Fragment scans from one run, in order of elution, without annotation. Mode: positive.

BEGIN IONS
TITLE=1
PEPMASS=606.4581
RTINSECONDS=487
307.2641 999
308.2641 275
283.2612 184
290.2646 52
329.1792 43
259.2388 43
265.2178 41
END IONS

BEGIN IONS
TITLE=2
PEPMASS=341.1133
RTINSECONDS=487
259.0341 999
260.0365 268
226.0553 240
261.0350 57
175.1356 52
END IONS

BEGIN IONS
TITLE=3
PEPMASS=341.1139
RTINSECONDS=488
259.0347 999
260.0378 127
226.0545 102
261.0319 95
175.1371 42
END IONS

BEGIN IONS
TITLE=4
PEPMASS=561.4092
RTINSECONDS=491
239.1424 999
240.1475 370
343.2049 317
344.2076 297
307.2656 158
559.3814 146
259.2466 70
235.1268 68
548.4128 62
265.1530 58
263.1648 56
267.1203 54
307.1935 53
559.4219 53
END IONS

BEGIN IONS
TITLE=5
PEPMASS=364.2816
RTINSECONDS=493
364.2807 999
340.3242 201
284.2971 198
187.1540 180
201.1622 180
259.2361 152
241.1339 135
313.1304 135
181.1019 117
349.2753 116
323.2453 102
283.2641 97
217.1326 88
243.1709 82
END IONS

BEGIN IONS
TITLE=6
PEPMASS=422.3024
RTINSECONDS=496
327.1750 999
422.2993 842
404.2921 498
328.1775 287
249.1303 268
225.1292 235
216.1453 190
171.1354 163
250.1338 160
284.2683 157
266.1381 155
178.0757 150
198.1255 142
226.1402 132
END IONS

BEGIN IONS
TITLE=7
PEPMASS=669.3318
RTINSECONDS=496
613.2621 999
369.1830 766
557.2063 674
313.1215 556
669.3391 518
370.1875 255
614.2748 247
181.0292 234
309.2751 232
652.4669 181
245.0968 172
558.2194 162
333.2891 156
422.7034 132
END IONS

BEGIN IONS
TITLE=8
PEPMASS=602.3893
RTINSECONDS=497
585.3595 999
413.2190 613
239.1386 366
211.1391 172
585.4072 170
586.4017 159
229.1538 152
339.1773 137
586.3713 137
339.2964 120
414.2178 120
240.0165 106
404.1128 106
543.3662 106
END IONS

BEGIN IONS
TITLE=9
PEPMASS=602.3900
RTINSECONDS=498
413.2154 999
585.3615 560
239.1402 452
586.3715 449
185.0781 348
414.2289 307
431.2307 298
404.1148 241
238.1289 170
336.2471 156
212.1393 150
599.4144 150
521.3865 140
207.1114 126
END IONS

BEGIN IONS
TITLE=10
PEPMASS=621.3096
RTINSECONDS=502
621.3081 999
565.2460 220
433.1552 152
566.2490 103
434.1561 33
331.2978 19
603.3710 17
221.0854 17
345.1394 17
414.2313 17
321.6558 16
393.9768 15
203.1477 15
479.2710 15
END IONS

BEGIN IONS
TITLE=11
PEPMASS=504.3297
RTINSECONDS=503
504.3322 999
444.3077 730
332.1817 323
445.3118 311
254.1384 297
392.2016 283
236.1267 266
388.2452 150
305.1742 118
209.1168 97
218.1200 86
292.1899 80
330.1641 72
502.4197 71
END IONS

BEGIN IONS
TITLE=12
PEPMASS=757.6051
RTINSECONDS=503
184.0729 999
390.2978 714
391.3041 171
185.0785 92
617.5560 87
195.0039 74
589.5183 42
END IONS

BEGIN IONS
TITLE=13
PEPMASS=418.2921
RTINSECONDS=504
418.2926 999
306.1668 320
416.2601 205
291.1663 117
334.1061 117
216.1432 113
184.0725 104
233.0175 97
316.0837 96
206.1241 95
233.1858 95
304.1635 90
361.2464 85
301.2159 83
END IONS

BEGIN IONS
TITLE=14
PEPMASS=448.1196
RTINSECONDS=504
279.9316 999
428.4236 431
199.9655 258
429.4260 172
280.9353 130
281.9267 82
201.9622 49
430.4297 43
200.9731 42
END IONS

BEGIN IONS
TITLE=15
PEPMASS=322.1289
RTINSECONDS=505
322.1320 999
167.9936 671
168.9923 314
305.1223 147
222.0864 101
280.2737 87
205.1944 86
182.1053 70
166.9904 62
236.2029 51
223.2202 46
241.1452 41
END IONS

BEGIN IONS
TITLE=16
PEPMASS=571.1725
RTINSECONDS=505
571.1743 999
399.0231 378
404.1882 180
169.1017 84
199.1120 75
400.0310 74
255.1319 73
313.2074 69
368.3528 68
453.2431 67
390.2748 64
569.5236 59
283.2662 57
311.2889 56
END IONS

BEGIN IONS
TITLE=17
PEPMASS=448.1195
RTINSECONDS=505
279.9309 999
428.4221 679
199.9662 326
429.4274 319
261.9176 60
430.4402 57
197.9508 55
281.9256 54
168.9804 44
282.9227 41
366.2937 41
END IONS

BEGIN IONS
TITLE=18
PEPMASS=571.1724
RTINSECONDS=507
571.1738 999
569.5316 559
399.0266 467
404.1874 340
405.1863 155
331.2140 135
377.0403 125
244.0082 116
400.0327 57
406.1824 56
378.0388 41
313.2086 40
244.1296 39
281.1556 38
END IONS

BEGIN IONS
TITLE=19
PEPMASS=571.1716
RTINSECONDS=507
571.1711 999
569.5349 570
404.1832 446
405.1885 229
399.0247 212
377.0426 100
281.1381 79
401.0231 78
331.2168 77
317.2518 75
551.5163 61
400.0307 56
331.2993 53
244.0070 53
END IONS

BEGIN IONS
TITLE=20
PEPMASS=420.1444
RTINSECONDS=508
364.0793 999
260.0210 693
316.0817 638
253.1585 536
420.1441 407
365.0845 265
254.1623 185
366.0776 169
167.9945 123
239.1405 119
318.0782 104
261.0302 95
197.0952 88
262.0157 71
END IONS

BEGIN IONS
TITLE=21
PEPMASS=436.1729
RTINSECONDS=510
358.1241 999
436.1723 803
332.1094 559
359.1251 221
223.1161 151
333.1120 120
283.2671 110
301.1561 100
207.1143 94
334.1065 74
197.0901 70
254.0602 69
224.1084 57
192.0903 53
END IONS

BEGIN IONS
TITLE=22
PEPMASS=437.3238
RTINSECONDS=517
437.3245 999
176.0498 54
434.3960 54
187.1515 52
417.2998 51
338.1783 51
216.1483 48
270.2227 47
365.1409 47
435.3731 46
185.1508 44
253.1882 44
270.0339 44
302.1431 41
END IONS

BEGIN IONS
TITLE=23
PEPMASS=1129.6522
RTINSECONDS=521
1129.6547 999
401.2124 495
211.1320 407
629.3548 378
673.3774 307
457.2801 281
402.2139 244
630.3604 231
573.2966 228
229.1409 201
439.2696 200
1030.5632 199
556.2769 196
483.2860 168
END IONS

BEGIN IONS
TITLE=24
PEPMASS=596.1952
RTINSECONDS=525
596.1977 999
446.0896 544
191.1417 439
540.1321 211
383.2232 178
447.0957 130
541.1415 98
192.1465 83
448.0904 75
311.1681 69
384.2274 64
338.2262 63
406.0617 62
542.1453 60
END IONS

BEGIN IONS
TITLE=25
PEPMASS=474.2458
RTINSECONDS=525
418.1836 999
474.2454 650
191.1393 405
419.1852 320
192.1489 181
173.1359 133
284.1107 132
420.1795 121
324.1346 116
298.3104 100
325.1333 86
190.1351 79
258.1785 74
197.1098 72
END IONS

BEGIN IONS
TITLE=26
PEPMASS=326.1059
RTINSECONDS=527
242.2476 999
199.9662 859
243.2517 267
200.9651 162
165.9738 130
324.3198 59
201.9658 55
167.9720 52
166.9774 49
283.1301 44
END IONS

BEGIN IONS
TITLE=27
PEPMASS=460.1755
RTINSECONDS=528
237.1268 999
356.1115 262
293.1901 250
209.1320 228
238.1316 170
357.1161 104
222.1021 99
215.1454 76
279.1720 70
294.1940 58
460.1729 55
358.1053 49
404.1092 43
178.0786 41
END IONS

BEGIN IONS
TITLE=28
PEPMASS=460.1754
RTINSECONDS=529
237.1272 999
356.1101 653
209.1313 264
238.1357 148
293.1884 132
189.1276 123
222.1082 112
215.1459 104
210.1360 96
458.2998 94
216.1011 82
234.1045 79
380.4090 73
460.1699 72
END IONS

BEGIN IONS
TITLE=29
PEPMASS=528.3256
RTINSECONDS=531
209.1319 999
362.0643 639
251.1404 270
446.2131 232
211.0622 196
193.0464 185
181.0629 173
405.2303 169
329.1873 139
433.2523 136
225.1319 120
355.2043 118
236.1938 116
449.2689 115
END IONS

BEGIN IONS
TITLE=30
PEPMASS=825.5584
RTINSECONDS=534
350.2686 999
249.0632 462
473.2817 380
448.2439 270
466.2583 257
491.2876 226
375.2987 176
184.0353 175
430.2383 143
362.3355 134
509.3022 132
351.2734 128
455.2650 117
474.2798 117
END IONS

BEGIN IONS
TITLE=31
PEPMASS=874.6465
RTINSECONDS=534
311.2938 999
312.2980 221
502.3261 78
313.2980 60
355.3237 56
603.5363 53
549.4943 48
857.6268 48
317.2426 45
746.4863 44
177.1221 41
372.1502 41
872.6406 41
519.1858 40
END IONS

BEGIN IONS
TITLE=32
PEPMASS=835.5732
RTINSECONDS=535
835.5728 999
575.4998 102
576.5034 81
312.2934 55
311.2934 47
808.0006 44
833.5112 42
603.5294 35
577.5194 33
249.0645 31
832.5275 30
832.4926 30
307.1507 28
266.0463 25
END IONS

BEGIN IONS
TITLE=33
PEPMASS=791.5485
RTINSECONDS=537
791.5497 999
184.0726 188
603.5311 177
311.2930 129
312.2948 111
604.5413 77
619.5493 64
618.5534 59
789.5204 48
502.3357 46
265.2560 43
617.5457 41
788.5223 39
339.2887 39
END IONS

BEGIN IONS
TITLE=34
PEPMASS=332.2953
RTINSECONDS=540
332.2956 999
276.8744 82
272.8861 71
275.1486 61
296.9345 54
203.0596 53
239.0413 50
END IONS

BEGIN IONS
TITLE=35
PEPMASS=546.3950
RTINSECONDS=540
434.2539 999
544.4298 387
543.4179 271
533.3406 222
437.2124 203
544.3601 192
488.3101 145
369.1858 136
185.0821 135
271.1223 132
195.0975 117
435.2660 115
241.0764 114
281.1303 114
END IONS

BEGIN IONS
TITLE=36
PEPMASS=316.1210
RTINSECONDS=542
260.0599 999
316.1183 738
262.0546 356
261.0559 193
217.0294 166
196.0764 112
216.1129 84
263.0675 80
181.0890 78
210.1215 78
234.0475 76
214.0392 76
263.0433 71
197.0828 67
END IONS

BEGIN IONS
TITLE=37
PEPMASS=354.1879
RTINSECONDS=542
354.1888 999
228.0478 386
268.0758 83
229.0500 67
283.0993 32
230.0518 25
269.0813 23
205.1022 17
END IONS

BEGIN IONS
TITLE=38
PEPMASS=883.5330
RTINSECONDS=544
883.5333 999
609.2700 515
608.2619 151
591.2608 105
610.2726 91
472.2472 62
880.6669 51
527.2971 44
549.2445 43
879.6699 43
415.1729 42
583.2407 40
548.2391 32
881.6605 28
END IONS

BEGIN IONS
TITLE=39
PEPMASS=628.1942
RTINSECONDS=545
355.0705 999
299.0608 607
285.0091 496
356.0713 356
223.0632 324
225.0428 273
359.0290 252
266.1379 245
360.0242 169
357.0665 147
266.9965 140
286.0091 128
300.0643 120
207.0296 117
END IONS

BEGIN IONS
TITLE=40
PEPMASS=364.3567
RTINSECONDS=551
364.3594 999
282.2797 237
265.2562 112
280.2632 105
191.1783 96
247.2392 87
283.2997 53
205.1939 50
266.2581 46
177.1629 42
212.1992 40
240.2654 36
182.1575 33
284.2957 30
END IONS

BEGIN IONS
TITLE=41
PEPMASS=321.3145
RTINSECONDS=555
321.3113 999
185.0100 860
283.1406 786
319.2739 629
192.1302 601
167.9989 555
280.1435 500
241.1047 389
233.2329 268
213.0558 240
END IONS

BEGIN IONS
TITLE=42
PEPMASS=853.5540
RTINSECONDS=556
291.0735 999
266.0427 569
309.0861 548
249.0635 541
284.0516 535
327.0949 520
193.0966 388
248.0318 369
273.0632 274
184.0365 250
807.9984 153
206.0210 133
231.0521 126
292.0762 124
END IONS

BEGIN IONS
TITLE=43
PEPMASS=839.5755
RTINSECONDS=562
249.0616 999
350.2702 664
364.2850 625
487.2900 516
473.2779 420
480.2702 377
462.2577 247
206.0200 244
365.2850 244
444.2497 231
224.0322 230
523.3088 229
448.2396 225
488.2919 224
END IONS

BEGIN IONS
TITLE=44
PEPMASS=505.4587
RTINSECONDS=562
505.4587 999
251.0468 238
379.2163 94
269.0559 75
503.3847 60
476.4983 58
395.2343 57
283.0328 56
239.0212 55
456.4578 55
309.2742 52
224.1399 51
217.1059 50
274.2291 48
END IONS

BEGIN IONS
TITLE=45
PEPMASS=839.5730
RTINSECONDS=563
350.2656 999
249.0655 790
487.2980 530
480.2716 508
364.2836 447
184.0372 400
473.2783 395
837.4906 371
505.2958 341
488.2941 318
365.2845 301
474.2823 301
575.5039 301
448.2458 293
END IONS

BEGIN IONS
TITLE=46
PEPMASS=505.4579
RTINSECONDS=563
505.4604 999
251.0471 423
379.2175 195
269.0586 66
177.0471 62
485.4979 52
503.3986 52
224.0427 45
287.1086 42
252.0560 41
309.2728 41
377.1973 40
379.3693 40
460.3509 36
END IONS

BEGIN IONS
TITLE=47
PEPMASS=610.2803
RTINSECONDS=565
295.2050 999
296.2089 261
610.2769 137
356.1133 112
217.1585 82
443.2963 64
281.1539 59
END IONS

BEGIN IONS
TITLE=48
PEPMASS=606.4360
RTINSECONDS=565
295.2055 999
276.1590 547
322.1639 348
336.1794 260
434.2887 227
258.1478 185
235.1328 156
606.4395 115
356.1138 111
217.1247 100
323.1649 96
189.1295 70
494.3063 70
259.1506 69
END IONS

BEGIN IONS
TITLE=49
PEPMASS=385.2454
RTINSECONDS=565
273.1195 999
385.2438 251
274.1183 125
275.1145 67
END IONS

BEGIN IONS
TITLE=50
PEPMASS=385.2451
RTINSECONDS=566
273.1218 999
385.2446 318
274.1235 107
275.1118 96
306.0701 46
255.9147 41
END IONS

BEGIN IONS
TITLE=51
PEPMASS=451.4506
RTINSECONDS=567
368.2565 999
369.2549 816
198.1857 500
340.0812 451
189.1608 408
204.9260 394
282.1804 389
223.1502 365
167.9951 355
281.1052 341
187.1437 327
398.3948 317
253.1868 307
320.1326 302
END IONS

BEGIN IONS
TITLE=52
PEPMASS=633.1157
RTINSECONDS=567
466.1296 999
467.1321 268
362.0689 197
495.4427 131
270.0042 94
361.0559 64
363.0692 58
468.1280 51
299.1449 48
630.4321 46
END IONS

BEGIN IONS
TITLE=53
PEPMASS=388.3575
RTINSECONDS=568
388.3596 999
386.3316 259
274.1214 230
308.2860 219
245.2235 200
168.0002 186
284.2900 184
273.2577 164
218.1867 160
273.1127 146
276.1401 134
282.2746 133
275.1185 129
256.2577 126
END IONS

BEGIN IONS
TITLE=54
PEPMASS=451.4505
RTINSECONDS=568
203.1714 999
200.1509 909
208.1387 852
198.1921 794
275.1855 794
368.2561 713
211.2392 696
181.1023 655
179.0956 631
362.3364 631
421.4078 622
167.9893 590
356.0959 532
226.1590 500
END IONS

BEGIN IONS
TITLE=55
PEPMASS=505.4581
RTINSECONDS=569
505.4583 999
251.0477 123
445.3325 32
225.1084 28
249.1819 25
339.2524 25
377.1967 25
250.1930 24
377.1815 23
199.9690 22
480.1617 22
502.2824 22
200.9646 21
379.2122 21
END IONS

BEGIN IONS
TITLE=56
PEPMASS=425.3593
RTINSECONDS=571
425.3599 999
314.1842 143
370.2535 50
316.0835 34
299.1636 33
194.0052 29
423.3814 25
355.2295 25
260.0150 24
356.2316 22
315.1899 21
410.1508 20
284.3214 18
315.2149 18
END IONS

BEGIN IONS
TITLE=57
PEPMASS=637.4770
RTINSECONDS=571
223.1435 999
353.2060 951
269.1524 918
495.4391 897
381.2753 884
465.3321 871
496.4473 731
363.2632 631
553.4187 618
577.4625 609
311.1599 530
251.1416 434
637.4737 409
423.2897 365
END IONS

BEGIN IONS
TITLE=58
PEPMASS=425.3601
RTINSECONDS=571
425.3604 999
314.1892 147
299.1662 63
310.2275 60
192.1491 50
381.4347 50
407.2392 48
197.1531 45
189.0874 41
355.2195 41
391.1330 40
276.9714 36
326.0170 34
257.0910 34
END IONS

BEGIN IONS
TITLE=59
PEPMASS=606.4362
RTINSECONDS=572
322.1653 999
434.2897 264
276.1607 245
606.4348 223
304.1527 199
323.1684 109
277.1598 78
546.4159 76
494.3089 63
258.1487 60
388.2835 52
435.2943 52
280.1559 45
END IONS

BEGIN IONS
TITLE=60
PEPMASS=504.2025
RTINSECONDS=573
504.1966 999
251.0433 939
191.1461 302
252.0481 238
330.0984 236
502.4633 226
177.0926 222
281.0888 201
199.1702 179
356.1099 177
448.1341 177
495.9326 175
309.2120 171
314.0796 169
END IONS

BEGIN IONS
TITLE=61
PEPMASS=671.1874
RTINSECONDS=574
504.2023 999
505.2054 417
506.2034 150
330.0964 111
237.0770 60
382.2212 59
399.2708 56
239.0912 50
191.1394 48
295.2040 48
610.4726 47
356.1151 46
611.4722 41
575.5030 41
END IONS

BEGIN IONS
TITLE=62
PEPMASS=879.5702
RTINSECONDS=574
291.0753 999
284.0515 628
309.0875 553
266.0407 552
248.0320 521
327.0970 461
193.0977 268
292.0788 226
268.2596 220
184.0387 205
879.5629 202
273.0680 197
199.9708 191
306.0311 182
END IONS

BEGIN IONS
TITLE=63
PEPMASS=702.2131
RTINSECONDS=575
355.0691 999
299.0626 556
359.0288 456
285.0090 374
356.0703 358
223.0635 300
341.0157 261
563.5006 240
225.0431 230
429.0892 197
360.0315 175
281.0495 143
357.0659 137
300.0640 127
END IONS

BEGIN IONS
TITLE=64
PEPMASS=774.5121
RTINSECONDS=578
774.5128 999
184.0724 150
714.4907 125
772.4914 112
603.5322 71
715.4954 66
334.1657 54
631.5616 44
295.1177 42
632.5659 41
185.0746 37
306.1726 36
718.4900 34
693.9874 32
END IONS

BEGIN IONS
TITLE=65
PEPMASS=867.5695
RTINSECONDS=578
291.0742 999
327.0953 519
284.0519 508
249.0643 491
309.0840 464
266.0435 392
248.0307 304
193.0966 301
184.0364 291
273.0628 278
206.0218 137
292.0775 118
231.0525 104
267.0454 73
END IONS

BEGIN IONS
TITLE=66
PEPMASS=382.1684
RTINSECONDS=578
199.9659 999
201.9593 175
200.9693 136
166.9849 55
END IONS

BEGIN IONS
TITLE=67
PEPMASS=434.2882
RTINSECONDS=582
284.0551 999
193.0981 939
248.0350 752
249.0641 719
299.2574 391
231.0515 331
291.0731 322
206.0251 310
266.0462 300
327.0887 299
309.0818 234
285.0566 210
268.2664 194
273.0634 180
END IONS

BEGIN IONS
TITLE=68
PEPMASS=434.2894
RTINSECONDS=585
248.0322 999
193.0982 663
266.0400 477
299.2553 419
249.0688 405
273.0678 342
291.0730 282
327.0956 257
284.0530 169
197.0152 155
184.0378 149
168.0645 137
231.0435 131
432.3196 128
END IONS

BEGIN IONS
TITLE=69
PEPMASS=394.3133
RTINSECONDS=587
392.3882 999
392.2093 165
198.1849 134
199.9625 130
240.2288 130
311.3152 115
205.1932 99
310.3088 98
226.1276 70
392.2454 70
319.3112 63
196.1669 62
275.2763 59
305.2266 54
END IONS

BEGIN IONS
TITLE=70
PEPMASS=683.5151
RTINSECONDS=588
519.3653 999
308.1482 467
520.3709 345
288.1196 314
290.1415 222
306.1291 208
335.2156 208
307.1346 158
571.3643 151
244.1340 146
362.1987 128
626.4411 121
574.3301 118
260.1330 114
END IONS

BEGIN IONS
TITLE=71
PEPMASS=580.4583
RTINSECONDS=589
264.1227 999
192.1364 258
218.1181 187
236.1278 177
417.1936 175
190.1284 168
363.1740 146
262.1105 135
364.1765 134
335.1231 125
282.1348 116
411.1555 116
419.2395 96
566.4649 96
END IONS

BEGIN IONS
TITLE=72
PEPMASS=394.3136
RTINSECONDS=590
392.3882 999
199.9669 129
198.1838 126
212.2026 102
268.2609 97
226.2156 84
310.3095 82
240.2301 59
336.3250 51
280.2639 50
199.1909 50
213.2009 46
254.2501 46
184.1711 41
END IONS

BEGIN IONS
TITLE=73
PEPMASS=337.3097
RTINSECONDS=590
256.2630 999
257.2662 142
224.1323 52
253.1466 46
303.2267 42
195.0815 41
268.1611 40
END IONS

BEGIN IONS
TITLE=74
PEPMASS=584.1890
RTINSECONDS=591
417.2026 999
335.1246 160
418.1990 160
282.1866 153
280.2617 104
336.1294 94
567.4563 93
245.1120 93
502.2779 60
566.4559 55
471.3283 51
186.1037 48
581.3745 43
419.2003 42
END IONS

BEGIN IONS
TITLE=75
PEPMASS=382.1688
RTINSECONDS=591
199.9656 999
298.3098 701
299.3125 229
201.9607 98
380.3893 91
200.9668 75
165.9781 66
166.9850 51
END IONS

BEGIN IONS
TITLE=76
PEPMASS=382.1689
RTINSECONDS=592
199.9651 999
298.3095 694
299.3138 199
201.9619 93
380.3887 77
200.9672 73
166.9850 70
284.2927 45
END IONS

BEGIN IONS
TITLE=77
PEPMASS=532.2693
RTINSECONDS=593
532.2712 999
530.3415 621
476.2118 369
316.0847 367
239.1450 246
477.2040 223
513.4036 220
530.3961 158
266.2274 129
240.1562 126
463.3307 125
235.2040 122
317.0889 118
261.0364 115
END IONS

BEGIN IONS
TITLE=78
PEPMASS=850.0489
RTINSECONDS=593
807.9982 999
808.9957 161
847.5427 131
355.0757 69
577.5179 65
810.0036 48
507.3030 45
563.3641 45
791.5635 41
END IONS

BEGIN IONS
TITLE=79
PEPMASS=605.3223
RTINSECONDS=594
170.9697 999
181.0426 708
213.0193 413
167.9930 402
456.3459 280
602.4468 242
172.9614 225
404.2170 218
221.1105 191
190.1224 190
603.4499 156
442.2296 153
311.2220 149
193.1074 148
END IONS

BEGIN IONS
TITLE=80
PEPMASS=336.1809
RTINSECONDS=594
256.2630 999
167.9933 189
214.2136 92
203.0689 80
168.9921 55
226.1348 54
324.1299 50
334.3171 48
225.1295 47
295.1636 46
257.2697 45
320.2404 44
296.3259 42
169.9822 41
END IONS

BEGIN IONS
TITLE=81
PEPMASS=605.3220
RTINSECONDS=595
181.0448 999
213.0153 830
170.9697 713
396.1442 320
177.0899 281
182.0479 247
167.9884 196
391.2574 195
381.1608 185
602.5619 185
341.3157 183
603.5391 170
324.1696 154
232.1210 148
END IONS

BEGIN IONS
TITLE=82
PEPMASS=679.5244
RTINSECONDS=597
391.2604 999
392.2604 254
279.1326 215
409.2729 206
595.4677 174
521.3978 159
483.3397 158
353.2066 123
465.3346 120
307.2037 107
567.3926 106
466.3357 105
679.5229 104
522.3906 99
END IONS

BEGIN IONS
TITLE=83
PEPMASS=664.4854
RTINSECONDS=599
509.4555 999
510.4626 257
664.4826 148
552.3498 90
351.2662 77
356.1106 65
508.3578 59
511.4691 58
260.1295 53
492.3340 51
285.2410 48
509.3600 48
551.3137 47
495.2634 40
END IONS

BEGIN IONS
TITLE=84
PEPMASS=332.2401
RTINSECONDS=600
332.2394 999
176.0571 35
267.1868 27
233.2055 22
274.8064 10
END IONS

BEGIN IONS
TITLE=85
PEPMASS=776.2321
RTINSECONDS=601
355.0706 999
359.0270 477
299.0607 375
356.0695 350
357.0666 231
341.0177 225
285.0098 202
223.0632 195
225.0446 164
371.0999 162
281.0517 154
429.0896 150
373.0822 137
361.0267 127
END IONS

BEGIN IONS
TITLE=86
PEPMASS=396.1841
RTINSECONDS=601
199.9658 999
394.3467 261
200.9687 94
201.9591 78
165.9780 48
END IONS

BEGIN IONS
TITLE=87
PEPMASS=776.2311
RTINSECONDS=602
355.0687 999
299.0614 412
359.0269 362
356.0706 286
429.0883 213
223.0649 186
341.0202 176
360.0323 172
285.0108 136
371.1024 124
357.0707 116
281.0524 113
373.0831 110
225.0433 108
END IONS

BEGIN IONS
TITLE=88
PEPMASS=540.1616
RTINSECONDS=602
291.0990 999
373.1777 796
374.1796 171
292.1020 164
375.1718 75
293.0938 72
282.2746 58
537.3469 51
455.2777 41
END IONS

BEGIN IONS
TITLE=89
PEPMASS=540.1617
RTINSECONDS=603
291.0981 999
373.1735 755
292.1009 154
282.2781 130
374.1803 107
293.1000 105
257.1104 77
371.3266 64
375.1732 61
283.1361 44
537.3599 44
538.4760 43
END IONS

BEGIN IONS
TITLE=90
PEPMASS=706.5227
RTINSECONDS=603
706.5246 999
563.5057 657
594.3955 556
704.4694 399
423.3588 329
564.5073 325
438.2859 283
595.4030 202
482.2680 196
703.4822 177
282.2764 153
341.2877 151
565.5088 147
206.9954 137
END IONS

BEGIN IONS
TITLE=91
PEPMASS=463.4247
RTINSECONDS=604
256.2645 999
338.3422 983
257.2648 237
339.3447 134
258.2695 50
END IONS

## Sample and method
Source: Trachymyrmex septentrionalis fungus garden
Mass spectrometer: maXis
Extract: dichloromethane/methanol
Method: C18 reversed phase, ESI, maXis Q-TOF
Material: fungus garden
Dataset: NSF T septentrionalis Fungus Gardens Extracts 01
